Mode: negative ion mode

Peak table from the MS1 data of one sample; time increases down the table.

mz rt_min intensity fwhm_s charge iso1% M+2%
602.132 4.81 2.7e1 3 - - -
419.144 4.81 1.8e1 4 - - -
919.277 4.81 1.0e1 4 - - -
112.990 4.82 1.0e1 6 - - -
560.072 4.83 1.5e1 5 - - -
100.937 4.83 1.3e1 7 - - -
146.943 4.83 1.2e1 7 - - -
703.097 4.84 1.5e1 4 - - -
346.123 4.84 9.1e0 3 - - -
665.664 4.85 2.2e1 4 - - -
653.215 4.85 1.4e1 3 - - -
965.335 4.85 2.7e1 3 - - -
102.951 4.85 2.6e1 4 - - -
719.258 4.85 8.1e0 3 - - -
199.101 4.88 6.7e1 3 - - -
474.162 4.88 2.6e1 4 - - -
1125.067 4.89 2.8e1 3 - - -
480.999 4.89 1.3e1 5 - - -
1127.085 4.90 3.8e1 4 - - -
115.922 4.90 1.8e1 8 - - -
180.080 4.90 6.8e1 2 - - -
1126.064 4.90 5.3e1 5 - - -
1466.162 4.90 5.2e1 3 - - -
1806.233 4.90 4.0e1 3 - - -
477.079 4.90 2.8e1 8 - - -
712.159 4.90 2.8e1 5 - - -
407.122 4.90 2.7e1 2 - - -
1097.138 4.90 2.3e1 4 - - -
700.132 4.90 2.2e1 8 - - -
167.078 4.90 1.5e1 3 - - -
147.049 4.91 7.0e1 3 - - -
1057.191 4.91 7.0e1 3 - - -
178.065 4.91 6.6e1 6 - - -
518.150 4.91 6.2e1 3 - - -
137.012 4.91 5.1e1 116 - - -
238.057 4.91 4.5e1 4 - - -
650.181 4.91 4.3e1 8 - - -
804.053 4.91 3.7e1 3 - - -
743.127 4.91 3.2e1 4 - - -
1095.134 4.91 3.2e1 3 - - -
